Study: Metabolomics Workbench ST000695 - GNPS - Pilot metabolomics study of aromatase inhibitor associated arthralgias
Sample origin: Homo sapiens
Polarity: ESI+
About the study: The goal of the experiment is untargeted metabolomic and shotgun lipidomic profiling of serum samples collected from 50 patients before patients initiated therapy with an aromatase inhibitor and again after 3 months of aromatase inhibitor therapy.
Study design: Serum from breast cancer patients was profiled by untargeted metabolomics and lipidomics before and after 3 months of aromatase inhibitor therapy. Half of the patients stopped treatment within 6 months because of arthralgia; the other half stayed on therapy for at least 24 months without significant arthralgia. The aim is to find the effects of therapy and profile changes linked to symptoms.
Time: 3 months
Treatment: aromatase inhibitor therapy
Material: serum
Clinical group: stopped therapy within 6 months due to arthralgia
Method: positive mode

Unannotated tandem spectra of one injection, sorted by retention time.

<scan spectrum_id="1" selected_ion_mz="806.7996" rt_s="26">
<x>136.940 218.942 234.917 315.934 316.920 332.895 414.896 430.856 430.866 512.873 512.920 528.842 528.860 610.848 626.822 708.836 806.803</x>
<abundance>10 12 47 2 46 90 35 7 10 75 4 16 33 100 53 34 88</abundance>
</scan>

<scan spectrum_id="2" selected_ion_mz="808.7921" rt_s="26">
<x>136.939 176.873 218.942 220.935 234.917 236.914 268.828 292.865 316.918 318.917 332.892 334.893 334.916 356.856 414.890 414.908 416.892 430.868 432.853 432.869 512.864 512.890 514.868 528.830 528.855 530.846 610.847 610.877 612.827 612.852 626.833 628.825 710.819 778.796 778.970 808.802</x>
<abundance>19 3 10 3 41 34 4 13 43 38 70 68 8 5 14 8 40 16 5 12 20 20 61 14 3 59 54 4 15 99 11 60 57 5 10 100</abundance>
</scan>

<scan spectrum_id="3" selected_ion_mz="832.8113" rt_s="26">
<x>136.934 136.942 218.951 234.917 276.906 292.873 308.840 316.923 332.902 334.894 398.913 414.887 440.958 456.876 472.856 496.903 498.895 538.705 538.854 554.854 554.891 562.923 570.838 636.864 652.817 652.853 674.744 734.819 734.846 734.898 832.811</x>
<abundance>6 6 10 15 8 62 9 40 22 12 10 13 14 28 58 27 4 19 4 64 15 8 24 21 21 13 9 9 47 13 100</abundance>
</scan>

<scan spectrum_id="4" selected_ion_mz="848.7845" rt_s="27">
<x>136.940 218.942 234.912 236.914 292.875 296.886 300.944 308.848 316.921 316.937 332.899 374.873 414.901 430.870 456.870 472.853 480.929 488.824 496.880 512.882 554.867 570.828 570.847 570.858 578.884 578.901 594.876 652.774 652.813 652.844 652.864 668.807 668.820 750.767 750.811 848.774</x>
<abundance>24 13 10 5 100 6 6 17 11 6 9 12 13 10 10 68 14 11 11 27 15 29 12 8 8 22 8 12 29 20 12 25 8 9 26 58</abundance>
</scan>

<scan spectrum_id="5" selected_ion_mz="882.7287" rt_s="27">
<x>136.939 234.911 234.918 294.874 301.932 308.854 310.849 316.922 332.895 334.892 390.858 408.814 408.838 488.815 490.824 506.801 512.871 514.888 528.825 586.796 588.803 596.886 604.776 610.849 612.833 684.763 686.786 686.836 784.751 784.816 882.722</x>
<abundance>7 9 11 24 3 10 27 37 31 14 3 3 6 10 63 10 10 7 7 20 65 11 55 11 7 16 43 19 100 12 54</abundance>
</scan>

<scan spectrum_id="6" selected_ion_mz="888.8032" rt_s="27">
<x>136.939 218.942 234.917 300.939 316.921 332.895 398.918 414.899 414.924 430.873 496.893 496.910 512.872 594.812 594.868 610.852 692.861 708.793 790.821 790.844 888.806</x>
<abundance>6 18 26 5 44 55 21 40 2 2 32 35 79 6 59 66 72 2 44 15 100</abundance>
</scan>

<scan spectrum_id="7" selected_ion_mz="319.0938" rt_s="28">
<x>94.931 122.924 136.941 137.946 138.939 160.904 176.937 218.945 220.903 220.944 234.920 236.918 274.915</x>
<abundance>7 3 56 4 100 2 3 23 3 37 7 22 6</abundance>
</scan>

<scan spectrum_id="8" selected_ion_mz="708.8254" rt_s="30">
<x>136.940 176.874 218.948 234.931 316.922 332.889 414.898 425.126 428.154 512.842 512.862 610.847 708.820</x>
<abundance>10 4 13 13 90 18 21 24 24 20 13 100 19</abundance>
</scan>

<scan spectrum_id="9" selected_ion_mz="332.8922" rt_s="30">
<x>136.941 234.919 272.945 332.894</x>
<abundance>100 88 5 22</abundance>
</scan>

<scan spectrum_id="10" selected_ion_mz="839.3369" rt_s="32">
<x>425.136 453.166 839.336</x>
<abundance>50 100 12</abundance>
</scan>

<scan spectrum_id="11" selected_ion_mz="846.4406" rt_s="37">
<x>119.086 135.081 281.138 415.210 432.236 846.438</x>
<abundance>11 3 7 100 41 15</abundance>
</scan>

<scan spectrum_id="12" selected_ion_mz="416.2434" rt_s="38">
<x>119.086 120.089 135.081 136.084</x>
<abundance>100 57 5 3</abundance>
</scan>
